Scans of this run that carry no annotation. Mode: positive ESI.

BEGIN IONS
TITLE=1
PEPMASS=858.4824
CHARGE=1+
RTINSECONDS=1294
427.2920 100
119.0360 75
183.9900 12
413.1891 9
111.1431 6
133.0160 6
134.9680 5
228.9510 4
573.2991 4
129.0380 4
99.0191 3
281.1300 3
253.1071 3
185.0271 3
80.9960 3
279.0610 3
90.9860 3
347.1040 3
END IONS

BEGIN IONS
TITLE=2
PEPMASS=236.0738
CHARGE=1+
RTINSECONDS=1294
219.0791 100
140.9890 48
95.0100 40
57.0530 34
180.0630 22
104.0130 15
76.9670 9
179.0681 9
105.0590 8
57.9990 8
55.9911 8
102.1190 7
133.1390 6
58.9370 4
158.9900 4
171.0041 4
107.0940 4
135.1000 3
END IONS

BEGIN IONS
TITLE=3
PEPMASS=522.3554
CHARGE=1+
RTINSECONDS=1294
184.0641 100
104.1111 70
504.2500 10
504.5580 7
86.0770 5
339.2770 2
105.1460 2
185.0680 2
258.1150 2
END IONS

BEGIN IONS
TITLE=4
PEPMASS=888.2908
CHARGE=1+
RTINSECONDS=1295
310.3120 100
80.9960 14
267.3080 14
314.3240 13
141.0800 12
315.3711 12
292.3291 9
123.1020 8
95.0980 8
83.0041 7
97.0420 5
109.1140 5
266.2721 5
170.0580 4
111.1400 3
871.2390 3
871.5850 3
END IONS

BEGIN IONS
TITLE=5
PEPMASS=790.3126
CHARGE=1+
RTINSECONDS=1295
490.1050 100
773.3020 69
184.1010 64
491.0230 60
534.8860 53
534.0970 48
269.2881 45
295.2980 39
268.1950 37
97.0870 29
491.4481 25
83.0671 24
111.1521 21
69.0250 20
98.0800 19
294.2711 16
312.3870 15
313.2001 14
END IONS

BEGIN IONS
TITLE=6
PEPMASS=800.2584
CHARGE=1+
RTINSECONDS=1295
184.0181 100
601.0720 51
600.0230 41
618.3870 6
618.7690 5
222.0110 4
742.4711 4
95.0261 4
354.0780 3
636.3400 3
536.2850 3
314.2731 3
341.1091 3
147.0271 3
184.8000 2
END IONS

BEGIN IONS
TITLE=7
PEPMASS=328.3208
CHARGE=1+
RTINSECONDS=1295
239.0420 100
221.0840 75
76.0180 50
56.9740 46
224.9460 38
99.1000 25
85.0221 25
69.0441 17
71.0141 17
83.0610 15
73.9901 13
152.8631 11
73.0411 11
94.9150 11
142.9800 7
54.9520 7
268.1970 6
228.2371 6
END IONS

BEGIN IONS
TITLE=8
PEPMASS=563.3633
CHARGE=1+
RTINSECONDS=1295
451.2800 100
507.3120 60
395.2390 10
393.0920 3
184.1090 3
133.0950 3
END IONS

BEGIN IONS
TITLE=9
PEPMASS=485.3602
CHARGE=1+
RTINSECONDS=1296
485.3590 100
429.2390 51
373.2390 13
74.0160 6
428.8280 2
467.4940 2
75.0950 1
202.0741 1
184.1760 1
END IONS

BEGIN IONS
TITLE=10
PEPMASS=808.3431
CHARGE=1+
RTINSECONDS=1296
184.0890 100
773.3340 22
185.0190 21
489.9720 6
186.0620 6
663.5780 6
269.2330 5
491.0630 4
534.0601 4
534.9680 4
662.5430 3
222.0930 2
625.7061 2
551.3871 2
END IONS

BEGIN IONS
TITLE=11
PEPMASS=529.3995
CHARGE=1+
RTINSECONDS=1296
183.9720 100
104.0971 71
184.9801 25
512.4680 23
474.2631 12
418.1710 9
369.2930 6
86.0720 6
102.0760 5
453.4301 3
480.0990 3
67.0240 3
495.4881 3
124.9520 2
361.1880 2
END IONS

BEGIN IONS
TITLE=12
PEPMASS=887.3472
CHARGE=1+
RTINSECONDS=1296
314.3170 100
870.2881 15
100.0460 10
104.0771 4
870.6830 4
620.8760 3
634.9850 3
684.6650 3
469.4310 3
266.1700 3
833.4850 2
437.9160 2
825.8750 2
427.2430 2
94.9511 2
802.7320 2
826.6241 2
852.4090 2
END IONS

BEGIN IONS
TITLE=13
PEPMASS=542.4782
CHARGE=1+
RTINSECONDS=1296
486.3510 100
430.3300 22
335.3590 17
485.3920 14
429.3200 7
317.2810 3
353.3550 3
END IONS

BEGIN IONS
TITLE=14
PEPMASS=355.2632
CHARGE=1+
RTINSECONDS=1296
187.1230 100
355.2610 19
56.9431 19
284.9861 13
91.0100 10
72.9830 10
268.9730 3
249.1731 3
85.0561 2
END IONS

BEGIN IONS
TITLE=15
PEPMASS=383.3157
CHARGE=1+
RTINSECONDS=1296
327.1901 100
95.1040 99
56.9901 86
71.0220 62
80.9751 53
85.0640 51
123.1441 33
66.9910 33
83.0960 29
97.0501 27
113.0900 22
267.2761 21
141.0261 21
69.0410 18
213.0160 17
365.4190 16
159.0211 13
111.0990 13
END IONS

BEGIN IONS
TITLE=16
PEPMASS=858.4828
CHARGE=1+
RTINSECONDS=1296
119.0751 100
429.2461 77
428.1850 41
427.2900 25
120.1460 12
184.0950 10
239.0810 10
111.0870 8
132.9940 6
262.1911 5
692.0090 5
281.1601 5
135.1600 4
109.0051 4
95.0540 4
430.0561 4
442.3540 3
113.0620 3
END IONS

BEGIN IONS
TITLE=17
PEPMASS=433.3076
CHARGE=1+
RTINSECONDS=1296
167.0040 100
71.0540 58
119.0950 51
57.0540 49
97.0660 40
111.1060 37
151.0591 36
85.0910 35
149.0290 30
69.0090 26
120.0711 16
191.0511 16
135.0090 11
177.0591 11
415.2990 11
377.1930 9
155.0021 8
168.0420 8
END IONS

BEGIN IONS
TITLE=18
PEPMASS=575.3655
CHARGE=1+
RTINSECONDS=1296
519.3610 100
463.3330 49
407.2550 6
518.9280 4
385.1630 3
434.2340 3
557.4240 3
441.1211 3
429.3230 2
95.0751 2
END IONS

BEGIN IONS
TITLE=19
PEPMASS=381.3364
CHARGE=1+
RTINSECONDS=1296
111.0530 100
69.0570 81
83.0540 75
101.0561 75
95.1021 72
56.9920 72
80.8990 70
112.0640 55
97.1290 39
71.0171 39
58.9550 36
55.0191 31
123.1321 29
266.2540 29
354.7840 26
102.0161 26
82.0891 24
110.0680 24
END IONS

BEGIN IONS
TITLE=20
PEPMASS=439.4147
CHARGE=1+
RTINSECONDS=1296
327.1390 100
383.1941 87
379.2620 24
341.3140 19
95.0960 11
57.0010 10
97.1301 9
109.1180 9
123.0871 8
111.0650 6
403.4240 6
69.0070 6
83.0930 6
112.1281 5
85.0900 5
421.3470 5
66.9500 4
385.4370 4
END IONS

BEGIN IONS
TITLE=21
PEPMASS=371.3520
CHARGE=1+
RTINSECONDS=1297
129.0161 100
111.0220 73
101.0601 68
147.0401 40
285.0050 34
73.0510 25
91.0800 23
71.0331 21
57.0331 17
355.0851 15
301.0161 10
357.7150 10
54.9751 9
149.0260 9
167.0090 6
83.0461 6
268.9390 6
299.0110 5
END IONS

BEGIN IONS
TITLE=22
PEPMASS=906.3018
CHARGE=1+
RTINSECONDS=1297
184.0600 100
355.1050 62
359.1111 43
590.1300 25
166.9541 23
238.9681 19
81.0670 19
415.3921 18
224.9470 18
222.0670 15
123.0220 15
773.8720 13
567.9260 12
428.9480 12
791.5310 11
374.6841 11
238.2400 10
166.1180 10
END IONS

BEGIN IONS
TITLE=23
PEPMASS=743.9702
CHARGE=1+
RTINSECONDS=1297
538.8570 100
620.9070 100
412.7910 63
511.8520 62
743.9800 59
496.6620 25
525.7900 20
469.7150 18
497.0391 18
454.8360 17
489.7140 16
427.8730 15
384.9650 15
455.1780 14
533.8401 13
428.1900 13
578.7470 13
266.1960 12
END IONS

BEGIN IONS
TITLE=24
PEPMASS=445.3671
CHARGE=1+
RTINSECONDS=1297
203.1170 100
358.9280 68
204.1040 60
139.0840 57
71.0910 25
185.0681 25
56.9901 22
149.0170 22
165.0961 18
73.0060 18
186.0890 17
307.3410 16
166.9940 16
193.0961 15
83.0991 15
95.1020 15
91.0841 14
69.0620 13
END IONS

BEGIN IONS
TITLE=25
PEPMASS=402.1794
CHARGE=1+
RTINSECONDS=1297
347.2190 100
291.0951 54
57.0191 7
165.0520 5
99.0971 4
226.0011 4
224.9980 4
296.0540 3
240.0181 3
239.0680 2
222.1581 2
300.0350 2
221.0771 2
END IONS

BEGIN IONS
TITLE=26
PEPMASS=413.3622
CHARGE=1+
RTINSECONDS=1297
301.1451 100
143.0530 49
189.0611 30
71.0390 27
171.0381 26
56.9741 20
97.0700 11
111.0790 9
129.1240 9
83.0610 8
119.0541 6
85.0300 6
187.9830 5
156.8481 5
151.0461 5
395.2080 5
300.7510 5
69.0060 4
END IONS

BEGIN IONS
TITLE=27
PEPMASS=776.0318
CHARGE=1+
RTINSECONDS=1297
510.9501 100
426.8490 92
468.8930 85
715.9300 69
514.9301 66
542.7880 56
606.0231 48
384.7700 45
483.7350 32
184.1160 30
552.8070 28
441.7061 27
579.3901 23
578.6161 23
591.8320 21
425.9441 19
358.9680 16
414.7331 16
END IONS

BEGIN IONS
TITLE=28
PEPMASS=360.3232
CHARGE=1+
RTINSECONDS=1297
229.0081 100
305.1021 58
57.0640 46
128.9491 37
249.0870 34
213.0860 34
185.1091 32
163.0271 28
279.0311 28
95.0470 27
109.0711 23
81.0860 23
135.0251 22
123.0321 22
269.3200 22
301.0400 21
83.0580 19
259.1950 19
END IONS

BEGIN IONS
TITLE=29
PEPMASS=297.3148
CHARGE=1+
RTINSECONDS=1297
57.0041 100
227.0641 90
97.0980 37
68.9321 35
225.0560 31
54.9280 30
241.1590 26
82.9901 25
71.0301 23
73.0721 19
85.0720 16
121.0370 15
91.0100 15
95.0810 14
133.0250 13
228.9360 13
225.9810 12
125.0720 12
END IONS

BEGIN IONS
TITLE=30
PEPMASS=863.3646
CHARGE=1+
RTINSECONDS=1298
74.0040 100
772.3820 50
659.9800 19
532.8670 14
489.9961 12
184.1501 11
803.6210 10
196.0631 10
282.0981 10
709.6430 9
534.2720 8
97.0060 8
503.4201 8
487.9100 7
201.0030 7
82.9330 7
415.1720 7
358.0590 6
END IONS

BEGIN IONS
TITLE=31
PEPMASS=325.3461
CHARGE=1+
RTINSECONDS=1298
56.9930 100
83.0290 64
69.0800 60
71.0320 47
96.9631 37
54.8991 29
85.1071 28
111.1330 28
95.0740 21
307.2031 16
92.9830 13
80.9501 13
212.8600 12
159.0410 12
146.9410 12
123.0430 11
58.9240 10
149.1010 9
END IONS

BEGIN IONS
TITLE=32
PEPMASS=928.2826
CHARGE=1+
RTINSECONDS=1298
784.1900 100
88.0630 33
785.0151 28
119.0890 20
427.3361 17
781.9680 17
826.2640 17
537.2690 15
527.6020 14
428.4790 14
572.6201 13
272.8000 13
632.1710 13
689.2320 11
461.1930 11
257.1651 10
817.3360 10
520.1690 10
END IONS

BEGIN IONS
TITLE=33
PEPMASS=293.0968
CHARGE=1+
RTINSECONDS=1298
123.0210 100
101.0540 53
149.0570 37
56.9980 13
275.3350 9
70.9160 9
95.0670 9
58.9021 8
81.0410 8
83.0620 7
237.0491 6
177.0951 6
85.1110 5
107.1351 5
167.0070 5
68.9650 5
109.1110 4
151.0840 4
END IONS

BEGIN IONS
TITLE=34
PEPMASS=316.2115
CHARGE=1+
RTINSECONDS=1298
216.2090 100
56.9170 41
102.1010 38
176.0430 25
139.0571 23
140.0881 23
121.0601 23
203.1680 22
204.1950 21
84.9800 17
122.0880 15
71.0170 15
159.0781 14
81.1130 14
150.0441 13
82.9180 11
263.2850 11
97.9621 10
END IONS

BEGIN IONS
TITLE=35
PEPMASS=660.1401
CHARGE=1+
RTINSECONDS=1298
184.0980 100
493.8940 76
508.9120 75
536.0440 45
535.7040 45
451.6790 42
490.1690 41
617.8361 37
83.0220 36
409.8140 33
466.7061 29
489.8080 28
618.1700 27
480.8921 25
182.2030 24
439.9340 21
154.1951 21
139.0381 20
END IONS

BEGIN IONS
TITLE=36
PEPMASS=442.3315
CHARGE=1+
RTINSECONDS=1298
313.1451 100
369.2831 54
99.0040 20
167.0870 18
102.1170 17
259.0760 17
335.1440 15
257.0430 12
316.1820 11
353.0810 9
100.1041 9
285.2621 9
111.0590 8
425.2730 8
216.1071 8
123.0980 7
311.1151 7
367.1891 7
END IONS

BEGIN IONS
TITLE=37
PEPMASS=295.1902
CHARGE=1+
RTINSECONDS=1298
225.0070 100
73.0201 21
91.0940 21
226.9711 15
56.9590 12
109.0670 4
95.0611 4
69.0031 4
81.0240 4
221.1550 3
123.0790 3
85.1190 3
71.0891 3
137.1050 3
83.0870 3
228.9330 2
249.1690 2
222.2151 2
END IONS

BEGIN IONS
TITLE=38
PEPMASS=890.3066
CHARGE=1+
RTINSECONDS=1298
590.1360 100
294.2840 31
634.0460 28
83.0970 24
590.5421 19
816.3171 16
294.7061 15
872.1511 14
671.7700 12
714.2860 12
111.9700 10
154.0360 10
589.6550 8
802.2660 8
184.0641 8
565.8310 8
666.6401 8
745.8620 8
END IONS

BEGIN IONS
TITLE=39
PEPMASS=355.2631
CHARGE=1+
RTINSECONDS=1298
188.0190 100
187.0270 99
57.0290 59
286.0500 39
72.9891 35
91.0090 23
74.0590 17
285.0670 14
57.9540 14
71.0340 11
92.0240 9
84.9781 9
338.2400 8
269.9491 8
123.0220 7
268.2470 6
95.1080 5
249.1300 5
END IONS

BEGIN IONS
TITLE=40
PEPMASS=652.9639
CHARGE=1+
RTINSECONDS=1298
554.0180 100
581.3510 41
427.8491 33
527.1111 26
511.8920 24
637.3310 20
385.6780 17
585.9080 14
586.2451 13
484.9810 12
470.0920 12
525.1381 10
426.8480 10
119.1100 9
526.6801 8
384.4650 8
468.7810 8
485.5011 7
END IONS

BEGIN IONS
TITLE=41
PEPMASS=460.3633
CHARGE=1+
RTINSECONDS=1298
405.3030 100
384.3011 73
158.9550 58
404.2881 29
160.0510 23
349.1690 21
224.9910 19
149.1120 15
226.9841 15
167.0370 13
348.1090 13
443.4230 12
56.9230 11
71.0630 9
239.0881 8
223.2460 8
109.1180 8
293.0961 7
END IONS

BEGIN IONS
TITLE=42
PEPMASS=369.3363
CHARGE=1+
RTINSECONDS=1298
299.0580 100
149.0141 97
167.0770 81
327.0331 42
281.0670 19
313.1740 10
225.0891 8
57.0111 8
73.0021 7
282.9900 7
95.1320 7
66.9641 7
85.1070 6
91.0350 6
109.1300 5
80.9670 4
351.3110 4
112.9941 4
END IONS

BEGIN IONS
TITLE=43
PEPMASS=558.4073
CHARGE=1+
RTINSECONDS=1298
485.3000 100
541.4110 88
540.3871 10
397.4101 9
485.9171 6
499.3110 6
369.3701 5
429.1400 5
109.0720 5
373.1951 4
456.1420 4
502.3130 3
417.2101 3
383.2451 3
271.2761 3
132.1650 3
492.1750 3
446.2141 3
END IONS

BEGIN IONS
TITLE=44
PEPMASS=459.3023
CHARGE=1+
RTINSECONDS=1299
403.2520 100
347.2130 32
291.0860 6
225.0611 5
299.0570 3
149.0330 3
239.1270 3
221.0291 3
167.0130 2
END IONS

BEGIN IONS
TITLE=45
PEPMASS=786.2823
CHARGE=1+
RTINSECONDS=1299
184.0950 100
265.2070 38
97.0770 14
95.0671 11
308.2250 10
134.9940 8
121.0380 7
109.1251 6
247.3060 6
111.1450 6
81.0640 6
86.0920 5
282.3271 4
290.2761 4
768.3391 4
522.0411 4
83.0760 4
93.0600 3
END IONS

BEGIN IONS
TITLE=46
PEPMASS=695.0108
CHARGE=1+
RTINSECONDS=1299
567.3101 100
623.4520 96
511.2680 68
554.0990 54
679.5270 49
636.0370 22
511.9360 22
585.9920 21
469.8741 19
495.2230 16
526.8680 16
551.2830 16
427.8931 11
527.2150 10
385.8180 10
485.8340 8
633.3621 8
607.3651 7
END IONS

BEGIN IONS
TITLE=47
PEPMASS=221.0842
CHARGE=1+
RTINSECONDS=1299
149.0190 100
91.0660 18
73.0051 15
93.1070 8
75.0200 7
177.1080 6
121.0630 6
209.0000 6
107.0860 4
95.0370 4
68.9430 4
123.0941 3
109.0780 3
56.9430 3
80.9971 3
195.0370 3
205.1301 3
125.1141 3
END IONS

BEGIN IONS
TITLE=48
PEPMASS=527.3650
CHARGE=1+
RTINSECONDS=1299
415.3150 100
471.2980 93
359.2240 9
100.1340 6
137.9880 4
150.0931 4
481.4960 4
104.0981 3
470.8040 3
80.9880 2
168.1121 2
123.1100 2
END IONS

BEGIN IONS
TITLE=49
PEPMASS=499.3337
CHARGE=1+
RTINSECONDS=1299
443.3370 100
387.3480 29
331.1771 6
123.0230 3
104.1230 3
185.9970 2
END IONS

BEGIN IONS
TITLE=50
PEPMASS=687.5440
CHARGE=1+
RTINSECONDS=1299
184.0580 100
184.9900 28
186.0430 9
86.0721 5
104.0110 2
END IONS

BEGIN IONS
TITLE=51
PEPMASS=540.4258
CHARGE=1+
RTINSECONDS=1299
340.3660 100
123.1230 18
283.2661 10
484.2170 7
300.3450 5
81.0510 4
102.1420 3
366.3221 3
428.2761 2
89.0550 2
END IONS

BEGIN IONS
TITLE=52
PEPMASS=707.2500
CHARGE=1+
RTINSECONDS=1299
230.1850 100
427.1400 28
690.2670 24
184.0561 10
427.7050 7
413.2920 3
99.0290 3
170.9361 3
81.0580 3
253.0970 3
228.8670 3
128.9340 2
183.1791 2
182.1650 2
363.2301 2
294.9701 2
END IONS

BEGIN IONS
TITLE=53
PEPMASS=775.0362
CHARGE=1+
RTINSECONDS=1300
509.8710 100
605.1241 58
541.9570 58
714.8760 55
513.7830 37
467.6511 34
425.8050 33
467.9690 30
383.6520 29
466.7880 25
202.1110 25
183.8820 22
541.0080 21
472.0370 21
482.7131 20
296.1351 20
126.0781 20
563.7510 20
END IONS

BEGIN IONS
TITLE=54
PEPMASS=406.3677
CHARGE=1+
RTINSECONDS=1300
314.2720 100
360.3730 65
226.9790 14
135.0451 13
56.9631 13
149.0850 12
71.0160 11
80.9930 11
61.9280 10
388.3270 10
350.1960 9
299.0040 8
123.9851 8
241.2090 8
225.0980 8
389.0240 8
294.2431 7
251.2100 7
END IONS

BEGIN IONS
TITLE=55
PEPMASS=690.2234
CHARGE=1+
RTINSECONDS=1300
230.1331 100
184.0820 71
185.1191 5
506.7760 4
593.5580 4
567.5030 3
86.1060 3
647.3231 3
631.0831 3
521.8620 3
213.0391 3
212.2050 3
487.4391 3
95.0600 2
151.0880 2
85.0391 2
449.3700 2
581.0511 2
END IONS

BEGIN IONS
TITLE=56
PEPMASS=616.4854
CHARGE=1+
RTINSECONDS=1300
102.0900 100
515.4130 26
459.2770 18
384.8710 13
426.7540 13
468.7740 12
316.1990 9
399.8130 8
85.1140 8
403.4041 7
392.3770 7
356.7890 6
469.3271 6
545.1020 5
285.2310 5
487.3220 5
453.2160 5
216.0310 4
END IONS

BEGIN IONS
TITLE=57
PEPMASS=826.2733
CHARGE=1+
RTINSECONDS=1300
184.0430 100
643.5270 45
147.0320 13
767.5280 11
808.7380 6
621.6570 3
644.0220 3
185.0731 3
END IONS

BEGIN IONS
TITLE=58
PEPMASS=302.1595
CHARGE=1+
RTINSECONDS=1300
99.1100 100
102.0720 19
213.1451 16
123.1300 13
56.9770 11
85.1100 10
163.0440 8
54.8960 7
141.0720 7
83.1070 6
121.0301 6
69.0540 6
105.0420 5
70.9751 5
161.0410 4
96.9680 4
203.1390 4
133.1180 4
END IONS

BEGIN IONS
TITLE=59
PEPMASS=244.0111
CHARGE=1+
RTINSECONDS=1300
83.0260 100
55.0131 69
73.0270 21
159.9361 18
226.2070 15
188.1061 15
56.9611 12
215.9750 11
97.0640 9
198.1020 8
84.9590 7
68.9121 6
121.0610 6
180.0041 6
141.1370 6
144.0221 5
81.0940 5
135.0110 5
END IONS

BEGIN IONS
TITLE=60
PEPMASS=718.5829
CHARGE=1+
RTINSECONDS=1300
538.4980 100
184.0121 50
556.5540 24
282.2671 20
300.2790 17
594.3301 14
283.1641 10
185.0241 9
146.8900 8
520.5360 7
572.5090 7
284.2950 5
318.1261 5
81.0040 4
86.0380 4
427.0240 4
264.0220 3
594.7280 3
END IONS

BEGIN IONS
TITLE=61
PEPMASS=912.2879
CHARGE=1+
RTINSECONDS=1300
644.4601 100
470.2980 54
569.9100 49
766.9300 44
710.2220 37
378.0540 35
606.6320 35
827.5240 33
866.4221 32
104.0800 32
461.3400 32
224.7990 32
543.3311 31
537.2750 31
692.6201 28
441.8410 28
141.8390 28
905.6440 27
END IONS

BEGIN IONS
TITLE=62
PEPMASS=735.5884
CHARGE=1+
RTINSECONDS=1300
368.3531 100
735.5931 60
311.2881 14
184.0980 11
394.4150 6
286.2160 5
168.1480 5
450.4420 2
102.0421 2
END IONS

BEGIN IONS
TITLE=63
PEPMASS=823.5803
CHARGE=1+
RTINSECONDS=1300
184.1030 100
475.3240 59
491.2330 44
304.1771 35
388.2220 29
329.1841 28
146.9550 27
640.6151 24
599.3741 24
469.2950 21
185.0391 21
427.2261 17
244.9821 16
425.3090 15
615.2001 15
486.5461 14
340.2330 12
486.1431 12
END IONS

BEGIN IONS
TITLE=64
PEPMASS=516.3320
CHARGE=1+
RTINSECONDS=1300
404.2880 100
460.3160 60
403.2870 31
348.2020 9
459.2600 8
347.1570 4
END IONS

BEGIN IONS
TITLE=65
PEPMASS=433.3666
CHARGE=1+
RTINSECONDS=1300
167.0040 100
433.3611 68
57.0321 41
151.0531 37
97.1141 36
71.0350 35
83.0401 28
119.1240 28
168.0031 27
85.1210 27
111.0561 25
68.9970 24
148.9841 22
165.0460 14
120.1171 13
191.1730 12
415.3951 11
169.0340 11
END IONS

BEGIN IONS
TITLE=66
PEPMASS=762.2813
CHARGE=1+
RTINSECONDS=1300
490.0951 100
534.0621 41
744.2770 33
240.2090 28
184.0220 23
266.2350 17
83.0751 13
97.1171 13
69.0111 12
74.0451 5
85.1111 5
700.4011 4
184.9550 3
284.3480 3
632.0530 3
301.0200 3
168.1360 3
71.0030 3
END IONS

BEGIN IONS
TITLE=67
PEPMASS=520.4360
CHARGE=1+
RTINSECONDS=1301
184.0760 100
429.4051 71
74.0471 57
165.0031 21
502.3401 15
102.0620 7
86.0741 6
383.3640 5
159.0430 4
162.9670 3
205.1760 3
337.3580 3
125.1401 3
401.3710 2
219.1420 2
176.9700 2
175.0630 2
END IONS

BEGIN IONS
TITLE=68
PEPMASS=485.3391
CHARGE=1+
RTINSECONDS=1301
429.2650 100
373.2231 26
202.1190 6
284.2021 3
184.1641 3
414.2120 2
317.3280 2
END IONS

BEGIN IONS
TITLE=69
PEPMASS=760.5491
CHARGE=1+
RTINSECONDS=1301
184.1060 100
264.1931 20
760.5590 11
282.2470 11
490.0110 5
239.2050 5
95.1301 5
86.0500 4
81.0711 4
83.0891 3
238.2210 3
END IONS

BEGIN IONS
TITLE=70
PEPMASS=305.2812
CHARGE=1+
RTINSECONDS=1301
109.0690 100
164.9750 98
111.0910 92
151.0211 77
164.0040 68
287.1670 68
95.0030 61
259.1390 57
56.9521 52
163.0661 49
68.9570 47
123.1370 43
166.9910 36
207.1511 35
144.9431 34
121.1321 31
80.9970 29
70.9720 28
END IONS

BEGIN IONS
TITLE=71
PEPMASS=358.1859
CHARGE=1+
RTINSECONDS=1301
165.0250 100
98.9551 58
303.1190 21
99.9731 20
191.0840 20
149.1140 18
177.0630 18
163.0620 15
56.9400 14
205.1501 12
341.2430 11
175.0120 9
81.0360 8
71.0080 8
219.1111 8
270.1520 7
83.0361 7
187.1700 7
END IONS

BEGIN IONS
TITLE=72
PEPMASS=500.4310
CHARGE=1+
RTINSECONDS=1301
73.9940 100
444.2420 37
203.0610 17
388.1830 6
185.1241 5
443.2540 5
387.0611 4
55.9730 3
314.3400 3
101.9951 3
86.0690 2
139.1420 2
441.2121 2
END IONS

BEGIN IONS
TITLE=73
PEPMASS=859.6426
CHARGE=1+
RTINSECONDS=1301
413.3040 100
184.1260 35
428.2510 25
427.3091 18
469.2931 17
599.4990 8
185.1461 8
120.0580 7
429.3000 5
300.9730 4
98.9500 4
81.0320 3
133.0841 3
412.9130 2
413.8760 2
111.0610 2
263.1650 2
END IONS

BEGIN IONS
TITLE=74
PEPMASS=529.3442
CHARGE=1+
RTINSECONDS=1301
184.0531 100
104.1191 72
511.4120 21
417.2550 7
473.4020 6
86.0411 5
469.3790 3
346.4261 3
258.0851 2
END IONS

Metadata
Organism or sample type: Homo sapiens
Acquired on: Orbitrap Eclipse
Study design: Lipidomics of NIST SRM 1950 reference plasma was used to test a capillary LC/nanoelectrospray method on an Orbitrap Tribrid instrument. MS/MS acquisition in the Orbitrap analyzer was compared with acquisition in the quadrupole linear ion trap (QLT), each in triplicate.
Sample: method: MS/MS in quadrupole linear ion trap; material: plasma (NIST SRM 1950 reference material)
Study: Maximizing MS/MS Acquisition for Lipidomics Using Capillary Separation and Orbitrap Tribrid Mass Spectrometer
